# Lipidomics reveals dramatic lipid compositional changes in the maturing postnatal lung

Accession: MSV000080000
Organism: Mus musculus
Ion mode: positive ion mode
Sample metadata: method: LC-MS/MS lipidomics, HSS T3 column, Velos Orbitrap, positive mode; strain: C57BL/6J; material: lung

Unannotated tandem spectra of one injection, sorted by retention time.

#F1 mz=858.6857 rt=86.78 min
- Strong, over 15%: 184.021
- Weak, up to 15%: 840.690 / 799.634 / 602.630 / 798.623 / 841.736

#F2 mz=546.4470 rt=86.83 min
- Strong, over 15%: 529.446 / 447.395 / 528.454 / 488.479
- Weak, up to 15%: 473.362 / 486.361 / 487.437 / 156.135 / 504.492 / 458.388 / 319.280 / 237.187 / 122.996 / 307.194 / 429.248 / 459.281 / 195.117 / 502.405 / 511.278 / 461.244 / 210.220 / 494.053 / 503.368 / 358.265 / 384.964 / 472.682 / 441.467 / 530.412 / 399.453 / 428.271 / 470.445 / 512.564 / 444.400 / 321.235 / 448.356 / 538.598

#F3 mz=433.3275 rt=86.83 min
- Strong, over 15%: 98.984 / 210.949 / 149.022 / 208.952
- Weak, up to 15%: 320.917

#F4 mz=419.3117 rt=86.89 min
- Strong, over 15%: 275.104 / 127.062 / 293.164 / 401.273
- Weak, up to 15%: 402.296 / 149.059 / 363.258 / 361.381 / 261.069 / 359.230 / 289.164 / 345.293 / 362.395

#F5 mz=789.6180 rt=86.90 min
- Strong, over 15%: 184.013 / 771.561 / 185.069
- Weak, up to 15%: 649.607 / 747.677 / 648.678 / 731.657 / 730.473 / 186.112

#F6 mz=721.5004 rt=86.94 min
- Strong, over 15%: 183.983 / 703.419 / 597.498 / 661.494 / 185.026
- Weak, up to 15%: 591.483 / 645.654 / 580.605 / 633.681 / 551.690 / 537.504 / 484.347 / 685.709 / 704.470 / 561.407 / 465.506 / 420.306 / 459.148 / 497.473 / 335.182 / 267.165 / 686.636 / 503.552 / 477.183 / 479.442 / 511.419 / 309.270 / 552.719 / 505.313 / 525.991 / 559.469 / 615.449 / 473.366 / 435.318 / 393.358 / 515.057

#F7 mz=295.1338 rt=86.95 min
- Strong, over 15%: 277.205 / 237.039 / 235.139 / 252.293 / 223.112 / 278.246
- Weak, up to 15%: 238.232 / 222.147 / 249.168 / 253.166 / 236.154 / 259.124 / 221.172 / 179.157 / 239.158 / 251.198 / 180.206 / 178.108 / 139.048 / 267.203 / 207.081 / 219.079 / 212.164 / 159.128 / 140.122 / 125.147 / 149.194 / 165.185 / 156.159 / 123.078 / 191.022 / 211.148 / 203.211 / 157.188 / 155.177 / 259.810

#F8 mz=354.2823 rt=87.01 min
- Strong, over 15%: 103.057 / 175.045 / 337.165
- Weak, up to 15%: 336.347

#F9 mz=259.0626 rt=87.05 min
- Strong, over 15%: 241.085 / 217.037 / 199.140 / 215.210 / 242.112 / 156.917
- Weak, up to 15%: 229.259 / 105.071 / 175.137 / 224.833 / 202.258 / 167.088 / 213.250 / 203.026 / 181.080 / 197.162 / 141.073 / 200.130 / 224.026 / 143.028 / 183.063 / 231.171 / 172.064 / 149.038 / 113.138 / 193.130 / 135.068 / 121.038 / 161.964

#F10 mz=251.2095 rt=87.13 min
- Strong, over 15%: 154.087 / 191.077 / 233.108 / 194.105 / 193.171 / 139.014 / 234.135 / 179.163 / 180.143 / 138.095 / 124.105 / 192.102 / 153.171
- Weak, up to 15%: 123.073 / 209.149 / 215.182 / 208.075 / 141.140 / 117.101 / 151.002 / 223.232 / 140.038 / 205.102 / 187.138 / 195.189 / 210.166 / 137.029 / 166.156 / 190.198 / 178.217 / 181.113 / 109.099 / 97.074

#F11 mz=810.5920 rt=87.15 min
- Strong, over 15%: 751.568 / 183.972 / 752.526 / 750.882
- Weak, up to 15%: 537.458 / 627.704 / 551.581 / 725.530 / 792.543 / 686.722 / 793.559 / 669.618 / 628.770

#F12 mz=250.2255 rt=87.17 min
- Strong, over 15%: 138.041 / 193.170 / 178.206 / 190.067 / 179.176 / 153.080 / 232.191 / 140.082
- Weak, up to 15%: 233.068 / 191.148 / 192.079 / 113.131 / 112.029

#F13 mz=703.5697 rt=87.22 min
- Strong, over 15%: 184.004 / 685.628
- Weak, up to 15%: 364.251 / 365.307 / 703.571 / 686.600 / 643.640

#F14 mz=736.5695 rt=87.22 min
- Strong, over 15%: 184.072 / 185.076
- Weak, up to 15%: 186.076

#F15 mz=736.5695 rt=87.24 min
- Strong, over 15%: 183.999 / 185.013
- Weak, up to 15%: 718.795 / 186.121 / 701.604 / 663.578 / 719.713 / 678.577 / 612.771

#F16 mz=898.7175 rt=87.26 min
- Strong, over 15%: 881.770 / 601.519 / 599.525 / 184.015
- Weak, up to 15%: 880.677 / 577.548 / 863.871 / 603.598 / 625.494 / 713.749 / 839.838 / 813.621 / 600.551 / 838.538 / 597.542 / 598.548

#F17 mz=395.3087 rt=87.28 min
- Strong, over 15%: 377.270 / 335.205 / 123.061
- Weak, up to 15%: 378.173 / 307.177 / 336.143 / 353.277 / 338.134 / 337.195 / 321.205 / 349.341 / 289.178 / 283.184 / 237.259 / 359.288 / 310.177 / 191.050 / 151.035 / 251.179 / 179.084 / 295.893 / 352.169 / 162.960 / 209.258 / 331.029 / 365.443 / 327.771 / 161.173 / 265.105 / 267.217 / 317.215 / 350.198 / 324.217 / 239.277 / 207.040 / 367.242

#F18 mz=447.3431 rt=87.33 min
- Strong, over 15%: 289.162 / 141.092 / 307.157 / 99.101
- Weak, up to 15%: 148.962 / 431.107

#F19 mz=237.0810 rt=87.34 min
- Strong, over 15%: 196.038 / 116.967 / 195.035 / 117.971
- Weak, up to 15%: 178.122 / 134.978 / 231.065

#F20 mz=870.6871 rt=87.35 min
- Strong, over 15%: 184.008 / 811.662 / 853.722
- Weak, up to 15%: 597.483 / 599.504 / 575.534 / 608.536 / 687.658 / 785.669 / 573.535 / 810.987

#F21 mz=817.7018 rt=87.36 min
- Strong, over 15%: 183.991 / 799.647 / 184.968
- Weak, up to 15%: 759.610 / 186.053 / 800.559 / 758.647 / 757.721

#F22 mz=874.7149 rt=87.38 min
- Strong, over 15%: 575.478 / 601.485 / 857.756 / 577.495 / 183.983 / 603.528
- Weak, up to 15%: 185.066 / 839.745 / 576.530 / 573.507 / 856.526 / 689.765 / 602.398

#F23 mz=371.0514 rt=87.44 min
- Strong, over 15%: 328.980 / 353.247 / 355.163 / 259.203 / 194.984 / 241.193 / 294.947
- Weak, up to 15%: 129.056 / 311.174 / 146.971 / 354.268 / 268.137 / 310.312 / 352.351 / 161.130 / 237.118 / 268.985 / 272.967 / 309.334 / 312.241 / 203.142 / 106.111

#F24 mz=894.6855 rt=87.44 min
- Strong, over 15%: 184.072 / 146.981 / 711.621 / 689.638
- Weak, up to 15%: 835.612 / 894.682 / 467.250 / 124.999

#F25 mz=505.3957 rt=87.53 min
- Strong, over 15%: 487.507 / 488.329 / 486.877 / 447.209 / 445.309 / 389.300
- Weak, up to 15%: 469.323 / 429.274 / 448.326 / 373.284 / 375.220 / 269.135 / 417.162 / 444.327 / 270.037 / 489.313 / 431.201 / 237.125 / 343.354 / 337.176 / 407.278 / 446.155 / 311.170 / 434.339 / 470.265 / 281.109 / 462.840 / 428.384 / 124.082 / 359.167 / 99.041 / 433.357 / 421.198 / 331.250 / 443.415 / 323.092

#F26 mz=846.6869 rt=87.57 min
- Strong, over 15%: 183.964 / 184.942
- Weak, up to 15%: 576.628 / 830.815 / 574.478 / 829.634 / 575.522 / 550.448 / 548.492 / 573.529 / 788.630 / 602.585 / 549.528

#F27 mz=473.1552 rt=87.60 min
- Strong, over 15%: 195.035 / 237.081 / 417.216 / 361.154 / 116.967
- Weak, up to 15%: 103.075 / 325.160 / 167.153

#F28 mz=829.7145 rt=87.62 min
- Strong, over 15%: 183.990 / 811.794 / 770.514
- Weak, up to 15%: 769.546 / 688.667 / 771.597 / 573.701

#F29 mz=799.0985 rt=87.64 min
- Strong, over 15%: 739.593 / 183.984 / 740.588 / 755.534 / 781.681 / 756.519 / 657.521 / 780.679
- Weak, up to 15%: 615.736 / 658.502 / 675.540 / 737.504 / 507.123 / 765.521 / 738.615 / 711.704 / 741.627 / 679.265 / 525.583 / 543.812 / 571.495 / 517.470 / 545.472 / 726.679 / 514.389 / 538.505 / 184.962 / 552.597 / 411.026 / 476.580 / 714.554

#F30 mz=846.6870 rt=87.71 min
- Strong, over 15%: 184.040
- Weak, up to 15%: 575.526 / 573.577 / 829.769 / 549.535 / 547.501 / 828.782 / 601.619 / 185.012

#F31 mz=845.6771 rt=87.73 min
- Strong, over 15%: 183.975 / 827.732 / 184.969
- Weak, up to 15%: 828.736 / 785.414 / 574.600 / 186.093 / 662.664

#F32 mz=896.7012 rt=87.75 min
- Strong, over 15%: 837.647 / 879.674 / 599.457 / 183.971 / 713.669 / 838.766
- Weak, up to 15%: 836.609 / 811.615 / 601.528 / 551.602 / 861.731 / 711.761 / 575.541 / 712.565 / 756.644 / 623.578 / 597.564

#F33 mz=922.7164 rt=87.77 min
- Strong, over 15%: 837.849 / 905.847
- Weak, up to 15%: 577.576 / 863.727 / 649.621 / 904.827 / 686.588 / 837.244 / 621.561

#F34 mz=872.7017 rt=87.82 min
- Strong, over 15%: 184.001 / 855.757
- Weak, up to 15%: 575.526 / 599.558 / 573.506 / 608.492 / 601.637 / 854.488

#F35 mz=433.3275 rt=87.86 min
- Strong, over 15%: 98.984 / 149.022 / 210.949
- Weak, up to 15%: 208.952 / 433.331

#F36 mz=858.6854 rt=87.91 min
- Strong, over 15%: 184.016 / 799.401 / 840.777
- Weak, up to 15%: 602.544 / 196.000 / 717.741 / 601.503 / 771.529 / 841.655 / 675.566

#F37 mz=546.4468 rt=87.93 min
- Strong, over 15%: 529.395 / 447.333 / 528.358 / 488.478
- Weak, up to 15%: 537.692 / 470.275 / 486.219 / 511.304 / 156.127 / 458.447 / 475.269 / 473.350 / 459.334 / 448.115 / 512.349 / 416.163 / 181.158 / 401.242 / 235.139 / 342.268 / 310.223 / 461.402 / 530.381 / 437.309 / 165.000 / 402.450 / 242.093 / 414.271 / 353.086 / 419.262 / 397.345 / 339.293 / 364.192 / 269.176 / 392.361 / 502.346

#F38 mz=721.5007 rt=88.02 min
- Strong, over 15%: 184.060 / 661.519 / 597.554 / 703.630 / 537.579 / 591.340 / 497.384
- Weak, up to 15%: 185.006 / 575.421 / 647.496 / 704.568 / 421.145 / 483.463 / 551.446 / 665.367 / 580.652 / 663.623 / 505.077 / 623.765 / 559.446 / 636.371 / 443.228 / 479.349 / 649.685 / 311.285 / 675.994 / 552.591 / 327.266 / 221.015 / 598.507 / 589.562 / 383.156 / 603.416 / 644.132 / 633.525 / 453.326

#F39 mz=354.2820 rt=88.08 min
- Strong, over 15%: 103.048 / 175.031 / 337.189
- Weak, up to 15%: 336.243

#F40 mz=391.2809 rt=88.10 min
- Strong, over 15%: 279.150 / 148.938 / 113.080 / 167.064 / 261.129
- Weak, up to 15%: 373.176
